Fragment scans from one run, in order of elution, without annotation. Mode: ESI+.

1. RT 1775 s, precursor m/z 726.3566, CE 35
mz,intensity
271.1376,365
333.1501,159
351.0907,97
358.0341,121
433.1409,178
499.0402,329
564.8355,133
596.5231,528
600.2391,186
609.3878,999
610.6465,131
613.3798,182
614.1017,232
627.3571,550
628.5189,103
652.2542,115
670.3907,220
676.0262,189
694.2917,267
703.1336,194
707.3466,276
708.2657,937

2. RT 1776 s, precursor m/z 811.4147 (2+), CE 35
mz,intensity
666.0873,186
667.0296,51
679.7918,264
680.4554,469
722.3973,58
723.0782,105
727.9799,73
736.3438,564
737.0395,999
787.8823,68
788.5137,163
793.7289,89
801.7115,57
994.4670,47
995.5107,45
1065.4657,59
1066.5342,73
1164.5476,194
1165.5547,172
1166.5829,53
1221.6458,68
1222.5747,65

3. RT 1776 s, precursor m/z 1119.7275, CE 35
mz,intensity
529.3078,953
588.7096,836
667.5677,443
755.1996,501
795.2408,170
908.7814,536
990.3809,999
1065.2277,862
1077.0244,451

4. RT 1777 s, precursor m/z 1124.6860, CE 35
mz,intensity
863.5096,27
864.4751,22
898.5332,20
994.5787,82
995.6174,68
1037.6233,28
1038.6902,42
1065.6669,999
1066.6268,951
1067.5508,20
1095.6133,35
1096.6365,35
1105.6964,233
1106.6675,255

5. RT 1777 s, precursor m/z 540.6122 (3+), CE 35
mz,intensity
229.1378,37
318.8970,44
351.1689,40
360.1709,39
373.3358,72
374.3876,52
395.5209,73
467.4432,41
483.2062,64
484.3575,41
497.5836,109
509.8703,225
520.1755,161
522.4532,49
526.0242,272
573.9076,45
638.4949,40
679.5544,66
680.4199,62
736.7592,999
758.7061,40
813.2343,81

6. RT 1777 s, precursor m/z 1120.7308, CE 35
mz,intensity
671.1655,48
762.2018,93
765.7223,55
778.4357,185
799.4095,120
819.7587,59
869.8680,52
878.0352,60
879.4633,102
912.6478,73
932.5084,63
948.8798,86
958.8157,130
964.7075,141
982.8992,132
988.0920,44
989.8416,235
1007.7786,213
1010.7040,382
1064.4451,54
1093.5408,999
1102.1404,68

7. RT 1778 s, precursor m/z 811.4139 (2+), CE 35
mz,intensity
666.0620,99
667.0751,26
679.8160,230
680.5035,289
722.6295,118
723.5056,31
728.0612,49
736.6005,999
737.5485,148
788.0646,183
789.0089,24
793.1455,52
794.0124,46
801.7784,67
994.4409,29
1065.4922,65
1066.5149,38
1164.5432,137
1165.5391,97
1166.5464,37
1221.5581,58
1222.5177,42

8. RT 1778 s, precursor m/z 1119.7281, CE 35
mz,intensity
736.6317,564
795.3629,263
810.6017,999
812.0222,558
821.4137,406
828.0553,243
845.1459,90
882.4530,307
893.5770,396
1008.9199,90
1025.8286,426
1051.1233,468
1061.3732,282
1101.7372,667

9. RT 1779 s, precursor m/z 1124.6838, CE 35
mz,intensity
863.5742,24
994.5983,81
995.6329,57
1037.6173,31
1038.6493,43
1065.7018,940
1066.6504,999
1095.5503,35
1096.6522,37
1105.6691,204
1106.6755,237

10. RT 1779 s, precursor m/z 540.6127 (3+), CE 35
mz,intensity
474.8873,37
491.3831,177
497.8829,70
505.7657,31
509.7197,87
583.2853,30
626.2881,41
679.8649,65
680.5060,34
736.6182,999

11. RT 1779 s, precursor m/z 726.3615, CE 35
mz,intensity
267.1212,84
333.3718,143
354.4030,157
365.1068,86
384.2252,268
443.1414,71
506.5071,73
541.2231,217
544.3505,89
564.4240,76
596.3561,449
609.3167,999
627.2919,728
628.0125,328
651.8546,271
661.5002,93
671.7375,117
680.2062,121
687.9514,73
707.3909,97
708.1900,660
709.2489,214

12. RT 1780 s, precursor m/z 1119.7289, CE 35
mz,intensity
609.4996,278
622.4395,139
636.2274,182
947.5278,316
1024.1775,327
1037.7670,760
1045.2969,169
1055.4453,107
1075.9084,230
1101.9702,999

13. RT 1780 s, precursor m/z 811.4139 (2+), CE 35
mz,intensity
308.3102,25
665.8454,45
666.4841,72
679.7960,229
680.5377,346
722.7252,93
723.5666,45
728.0042,29
736.6304,999
737.4736,185
788.0826,183
788.9036,67
793.4767,104
801.7365,39
994.5127,32
1065.4919,64
1066.5220,43
1164.5416,138
1165.5123,126
1166.5486,35
1221.6396,57
1222.6130,63

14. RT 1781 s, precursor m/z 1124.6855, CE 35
mz,intensity
864.5321,21
994.5762,45
995.6614,65
1038.7655,34
1065.6628,465
1066.6221,999
1096.7305,40
1105.6631,105
1106.6642,268

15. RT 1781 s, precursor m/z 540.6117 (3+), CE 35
mz,intensity
273.0740,41
341.4653,40
404.7134,58
415.2934,84
426.6386,46
463.3855,70
489.7861,45
491.3116,42
494.2386,48
497.0187,103
497.7150,80
504.0865,89
505.0970,45
512.0708,48
512.8665,48
521.9434,107
523.3509,59
525.2580,51
608.7923,39
680.6418,89
718.6922,38
736.5334,999

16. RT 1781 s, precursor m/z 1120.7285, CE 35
mz,intensity
552.3860,312
559.4244,241
603.2729,309
671.2735,391
836.6095,235
870.3217,380
870.9628,265
877.9979,251
879.0546,582
896.8090,339
909.4935,285
933.0867,258
964.7086,330
969.4388,310
987.8054,246
990.0618,408
994.6074,574
1007.5167,931
1010.5934,999
1025.6819,522
1077.7429,726
1093.5330,704

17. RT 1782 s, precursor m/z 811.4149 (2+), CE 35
mz,intensity
308.1951,36
665.7968,66
666.4772,93
680.1016,431
680.9438,89
722.6422,108
727.6523,37
736.6208,999
737.4580,206
788.1201,150
788.9123,47
793.2026,54
794.0140,37
801.6970,54
994.4885,29
1065.4590,67
1066.4568,55
1164.5530,128
1165.5703,110
1166.6265,28
1221.5454,46
1222.5573,54

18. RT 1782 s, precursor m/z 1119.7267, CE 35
mz,intensity
711.4439,282
791.7902,352
810.6724,999
957.3998,700
1075.6348,94
1091.9590,283
1101.4597,320

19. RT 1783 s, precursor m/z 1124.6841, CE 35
mz,intensity
863.4255,21
864.5148,23
994.5740,77
995.5599,76
1037.6200,29
1038.6716,39
1065.6572,999
1066.6455,978
1095.6022,35
1096.7037,40
1105.6691,214
1106.6589,248

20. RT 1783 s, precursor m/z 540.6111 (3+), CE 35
mz,intensity
197.7486,381
232.0341,799
246.0236,259
310.1821,399
334.6783,199
351.3126,190
412.4624,477
423.2059,196
424.1755,430
429.5884,392
442.1242,348
464.4893,258
468.5059,246
482.3882,483
484.6103,439
492.1379,621
495.0004,491
522.2474,999
523.3428,237
585.4117,221
656.7940,302
736.2782,318

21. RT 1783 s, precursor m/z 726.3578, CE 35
mz,intensity
289.0432,154
307.1061,157
334.2812,173
366.2065,185
372.3679,105
383.1489,549
447.0953,186
456.1827,115
469.0623,198
536.2598,258
596.3866,952
597.2662,343
609.3535,103
613.1874,563
627.4042,999
628.6341,440
654.3497,215
665.4493,103
687.7391,337
694.9915,277
707.7546,465
708.4907,829

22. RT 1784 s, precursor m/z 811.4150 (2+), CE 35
mz,intensity
666.0765,99
666.9171,28
680.0600,475
681.0224,103
722.6384,98
723.4747,24
728.1862,48
736.6066,999
737.4655,217
788.2346,191
789.0995,33
792.9510,35
793.6908,66
801.8148,51
994.4229,30
1065.3938,76
1066.5411,56
1164.5659,156
1165.5966,117
1166.5504,38
1221.5933,68
1222.6354,61

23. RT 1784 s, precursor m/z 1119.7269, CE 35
mz,intensity
722.6088,999
903.4113,513
1091.9672,499
1101.5465,400

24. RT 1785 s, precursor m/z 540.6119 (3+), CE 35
mz,intensity
218.3591,267
294.3471,289
305.3316,467
309.2569,214
330.2726,316
351.3705,452
360.4991,127
368.4763,189
377.9235,209
401.1811,222
402.1326,351
425.1493,227
431.3693,181
482.5789,290
494.1658,279
494.8939,425
504.2708,271
519.1325,637
736.3610,999
751.2022,244
872.2886,288
961.6780,177

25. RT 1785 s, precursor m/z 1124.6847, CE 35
mz,intensity
863.5454,24
994.5344,75
995.6316,65
1037.6086,33
1038.6495,45
1065.6833,999
1066.6294,969
1095.6429,29
1096.6727,33
1105.6921,235
1106.6536,245

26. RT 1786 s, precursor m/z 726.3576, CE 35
mz,intensity
267.2311,153
282.1500,140
334.2703,163
383.2476,130
492.0769,138
518.3710,142
563.8635,306
595.3521,140
596.4244,693
604.1722,193
609.3224,648
613.3023,592
614.5094,158
627.1170,180
627.7725,460
628.8140,603
639.6793,192
677.9092,378
682.5091,148
707.5700,999
708.3741,365
711.0436,162

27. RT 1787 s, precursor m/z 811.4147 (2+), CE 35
mz,intensity
666.1594,125
666.9218,28
680.2042,451
680.9294,99
722.7052,81
723.5732,37
728.5047,35
736.6945,999
737.5418,176
788.2102,171
789.0588,55
793.5735,119
801.7723,38
994.4636,28
995.4756,33
1065.5071,60
1066.5410,67
1164.5637,97
1165.5852,125
1166.6011,33
1221.5869,47
1222.5391,44

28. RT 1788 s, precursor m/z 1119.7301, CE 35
mz,intensity
490.0638,93
593.0997,134
956.9177,115
964.1713,524
1008.2607,116
1020.9658,132
1024.2043,331
1087.5033,115
1100.8062,113
1101.4176,164
1102.6621,999
1105.3831,114

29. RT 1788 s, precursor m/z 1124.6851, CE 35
mz,intensity
863.4807,25
994.6014,73
995.6995,64
1037.6304,43
1038.6150,37
1065.7197,999
1066.6394,880
1095.6152,35
1096.6245,28
1105.6812,231
1106.6702,236

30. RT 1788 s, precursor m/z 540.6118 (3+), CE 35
mz,intensity
482.8043,21
491.4910,138
497.7196,46
509.7286,60
582.9026,27
680.3011,52
736.6439,999
1136.6982,41

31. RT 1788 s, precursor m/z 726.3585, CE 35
mz,intensity
325.9152,80
428.8899,84
441.2573,88
469.8266,158
496.2253,204
514.5806,78
518.1945,91
545.4940,70
571.4203,102
596.5594,874
599.8931,88
607.5546,152
609.1337,171
613.4234,117
614.8541,129
627.7108,485
628.4942,556
645.3436,82
662.4460,93
672.2674,337
707.4575,394
708.3344,999

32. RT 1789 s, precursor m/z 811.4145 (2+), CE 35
mz,intensity
308.1615,25
666.1226,121
679.8305,261
680.5244,301
722.3726,62
723.0005,99
727.6564,47
736.5687,999
737.4347,179
787.7991,82
788.5978,125
793.1554,73
794.0129,52
801.3610,21
801.9719,45
994.3499,26
1065.5154,70
1066.4961,42
1164.5405,141
1165.5614,97
1221.5846,54
1222.5978,39

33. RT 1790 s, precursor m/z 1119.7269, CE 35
mz,intensity
602.7156,377
644.3018,305
809.5698,334
841.2798,253
865.4579,259
878.8412,145
1005.4788,352
1087.1045,999

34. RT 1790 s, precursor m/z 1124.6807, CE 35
mz,intensity
864.5900,21
994.5657,43
995.6403,71
1037.7035,26
1038.6896,33
1065.6364,721
1066.6204,999
1095.5979,23
1096.7269,39
1105.6666,158
1106.6052,246

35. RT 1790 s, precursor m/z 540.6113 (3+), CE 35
mz,intensity
195.1044,234
245.0918,98
275.3564,63
303.1700,144
323.4680,139
349.5294,223
367.8990,210
381.3795,201
449.0619,156
468.8162,99
477.2002,367
479.1953,42
483.1599,104
498.1167,227
507.2489,68
522.3165,403
523.3100,394
680.2234,999
736.3017,470
736.9035,220
808.5239,73
936.6946,201

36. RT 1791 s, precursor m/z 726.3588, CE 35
mz,intensity
333.3444,114
345.3340,72
383.2850,176
551.2682,116
564.6546,105
574.4732,67
596.0590,986
596.7435,126
607.2053,85
609.4319,442
610.4247,75
613.4045,84
614.3644,226
627.5074,999
628.5949,62
650.6365,73
652.3517,62
691.3423,194
702.5640,78
707.2454,326
708.2969,681
717.4842,70

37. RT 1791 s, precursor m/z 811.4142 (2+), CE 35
mz,intensity
666.2300,135
667.0445,39
680.1832,501
680.9676,135
722.7855,131
723.7424,31
728.0887,54
736.7444,999
737.6230,218
788.2053,133
788.9659,65
793.5703,89
794.5129,35
802.5178,30
994.3930,38
995.6189,29
1065.4771,54
1066.5387,79
1164.5596,123
1165.6279,141
1221.5574,52
1222.5947,56

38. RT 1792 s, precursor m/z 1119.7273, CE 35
mz,intensity
471.4933,867
528.9178,319
530.7262,775
632.5375,235
666.3798,332
902.5779,842
957.4032,833
1007.9510,702
1061.6235,999
1092.0149,412
1100.8507,900

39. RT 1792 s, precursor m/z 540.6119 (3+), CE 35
mz,intensity
307.2994,354
327.2379,230
351.0513,293
357.6119,174
376.3919,446
379.2582,259
420.0635,493
442.4506,193
448.2185,364
452.0325,296
453.5464,336
456.3022,166
465.2681,230
496.8187,999
506.9744,186
509.1973,181
512.4797,284
514.1510,483
522.8360,590
688.5591,456
736.4134,404
737.4634,345

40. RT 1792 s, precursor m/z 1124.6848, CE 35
mz,intensity
863.5530,29
898.5391,25
994.5577,81
995.5854,75
1037.6420,34
1038.6248,38
1062.7114,24
1065.6353,980
1066.6165,999
1095.6217,44
1096.5791,37
1105.6858,233
1106.6240,235

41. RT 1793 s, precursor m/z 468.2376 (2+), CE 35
mz,intensity
215.2285,20
217.5302,25
233.2416,52
262.1845,212
312.2741,33
342.7614,21
377.3979,21
378.2791,45
387.2019,999
388.3885,33
423.3319,27
435.6368,52
441.0761,73
450.3857,128
459.0960,39
540.6875,38
541.3837,186
772.8807,51
773.4949,240

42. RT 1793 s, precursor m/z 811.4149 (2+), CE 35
mz,intensity
665.7995,50
666.5150,79
680.0957,533
681.0456,111
722.7443,147
723.5650,37
727.7209,38
736.5954,999
737.4863,197
788.1579,185
788.9346,41
793.0005,29
793.6528,72
801.7349,44
994.4474,41
1065.4626,64
1066.5559,53
1164.5623,146
1165.5649,128
1166.4583,44
1221.6167,56
1222.5865,48

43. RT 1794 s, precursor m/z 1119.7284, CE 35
mz,intensity
547.3000,999
571.3939,711
621.5853,538
637.4531,728
666.8904,223
803.4096,334
921.1316,569
957.2899,759
981.2776,205
1023.9215,570
1101.1312,904

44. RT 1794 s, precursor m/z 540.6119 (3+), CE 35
mz,intensity
404.7101,125
440.3781,39
441.0097,53
446.1580,60
456.2409,73
458.3437,40
482.3961,170
483.6350,71
490.9391,41
498.0762,154
500.0366,36
509.8155,715
510.7794,53
523.1727,172
525.6017,36
527.4719,89
533.2546,62
609.5912,42
736.2327,712
736.8398,999
1165.0442,50
1204.4961,45

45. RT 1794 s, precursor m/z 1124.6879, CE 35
mz,intensity
994.6127,50
995.5779,71
1037.6394,25
1038.7007,34
1065.6187,642
1066.6331,999
1095.5757,28
1096.7157,40
1105.6494,154
1106.6105,251

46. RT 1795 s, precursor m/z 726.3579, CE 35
mz,intensity
371.1840,66
448.2802,38
464.6608,35
470.2878,124
482.9960,34
492.1806,31
515.5169,33
567.2641,33
594.5685,89
596.4126,999
609.2627,466
610.4692,65
613.3814,252
627.3046,344
628.5729,239
637.2228,84
640.2872,36
654.4785,32
680.2612,58
694.4625,45
707.7757,172
708.8926,174

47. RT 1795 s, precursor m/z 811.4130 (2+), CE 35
mz,intensity
308.2390,52
666.1118,220
667.0063,40
679.7968,407
680.4786,448
722.6509,187
727.9435,110
736.2853,891
736.9954,999
788.1565,310
789.0556,90
792.8040,52
793.6879,140
801.7326,86
994.4703,39
1065.4441,120
1066.5320,69
1164.5421,293
1165.5608,158
1166.5569,49
1221.5403,99
1222.5923,71

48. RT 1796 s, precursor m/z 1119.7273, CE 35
mz,intensity
612.8555,125
688.6656,131
776.4332,234
782.8385,124
821.0490,256
876.7174,305
890.8535,315
909.8910,169
911.4745,999
957.6105,88
990.5784,350
1007.9031,161
1078.1813,287
1099.0475,232
1101.5712,545

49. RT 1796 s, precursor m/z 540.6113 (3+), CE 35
mz,intensity
181.1755,581
251.1422,454
310.0787,265
327.0447,999
365.4065,881
378.7955,356
425.9291,464
439.9633,387
464.1467,767
467.4087,449
469.0782,431
475.2620,655
485.8109,433
504.3569,414
512.8176,685
522.1146,730
523.4356,537
524.9774,252
528.8004,866
718.0555,465
736.1242,347
896.6750,280

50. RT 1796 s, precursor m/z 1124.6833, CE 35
mz,intensity
863.4716,27
898.4779,23
994.5342,72
995.5878,72
1037.5972,30
1038.6824,43
1065.6243,894
1066.6223,999
1095.6368,43
1096.6199,41
1105.6400,178
1106.6360,271

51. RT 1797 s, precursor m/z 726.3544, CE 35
mz,intensity
329.2332,88
371.2770,349
470.5150,144
481.7770,132
518.2907,92
568.7044,177
596.4351,999
605.3742,157
608.3037,109
609.2876,240
611.5387,134
614.2571,92
627.2760,628
628.1588,91
638.1246,137
651.5134,208
656.9294,96
680.1613,92
689.5739,175
695.8538,131
708.2770,306
709.3773,213

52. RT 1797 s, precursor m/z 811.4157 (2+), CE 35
mz,intensity
666.0826,127
666.8702,36
679.8351,286
680.5049,378
722.6257,133
727.7629,44
736.5975,999
737.4619,214
788.0922,185
788.9404,49
793.2133,73
794.0453,34
802.1281,50
994.3478,43
995.5233,32
1065.4305,58
1066.4886,50
1164.5039,146
1165.5840,137
1166.5107,38
1221.6023,69
1222.5614,51

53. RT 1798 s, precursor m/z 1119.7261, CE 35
mz,intensity
635.3105,80
777.4792,494
812.0939,178
877.6927,690
910.4969,93
930.4384,100
985.7549,224
1008.3254,100
1065.3130,46
1091.7629,87
1098.8141,999

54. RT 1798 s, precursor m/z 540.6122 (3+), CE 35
mz,intensity
167.0637,246
308.1502,100
323.4768,184
349.1262,85
412.5618,188
462.2711,465
465.2268,283
477.1129,99
484.3069,85
499.6605,127
511.2730,288
513.2746,189
523.4443,97
526.2789,153
528.4892,854
679.2784,999
736.8420,635

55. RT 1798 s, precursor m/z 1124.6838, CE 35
mz,intensity
994.6887,50
995.7168,54
1038.6656,43
1065.6440,657
1066.6268,999
1095.5908,22
1096.6604,30
1105.6467,159
1106.6031,270

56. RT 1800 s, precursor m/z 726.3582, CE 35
mz,intensity
376.1406,119
448.4803,105
472.0535,136
564.4780,276
566.7581,103
573.1947,116
589.0650,59
591.3499,91
595.4266,57
596.4102,522
597.3602,92
607.6124,65
609.1971,999
613.2062,211
614.1614,131
627.4080,442
630.8843,97
636.3605,52
641.5735,86
642.2666,86
707.4474,205
708.2000,459

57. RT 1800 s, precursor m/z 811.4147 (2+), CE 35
mz,intensity
666.1086,184
679.8358,390
680.6428,472
722.6591,160
727.6304,64
728.4733,42
736.3275,889
737.0165,999
788.0909,249
788.9598,51
793.1709,123
793.9684,51
801.8289,77
994.4046,57
995.4438,39
1065.4873,117
1066.5051,61
1164.5425,228
1165.5713,186
1166.5525,60
1221.5491,107
1222.5835,59

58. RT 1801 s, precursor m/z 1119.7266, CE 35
mz,intensity
393.3287,286
668.4597,586
744.3646,249
810.6882,361
1085.7180,407
1098.8402,520
1101.4714,999

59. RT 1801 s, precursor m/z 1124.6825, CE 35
mz,intensity
863.5575,30
994.6106,85
995.6088,65
1037.6656,39
1038.7692,32
1065.6643,999
1066.6339,981
1095.6471,31
1096.6525,39
1105.6219,215
1106.6438,255

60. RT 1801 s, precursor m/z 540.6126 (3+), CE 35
mz,intensity
363.1237,124
378.2189,85
387.0673,161
442.0712,238
466.8918,186
475.4493,999
481.4202,108
495.8221,57
499.3512,140
509.0543,247
510.0297,215
513.2117,209
522.4112,737
523.5293,253
736.5398,208
882.3941,124

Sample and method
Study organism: Brassica oleracea var. capitata
Mass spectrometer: LTQ-FT (Thermo Fisher Scientific)
Sample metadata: tissue: leaf; cultivar: Kinkei201gou; organism: Brassica oleracea var. capitata
Project: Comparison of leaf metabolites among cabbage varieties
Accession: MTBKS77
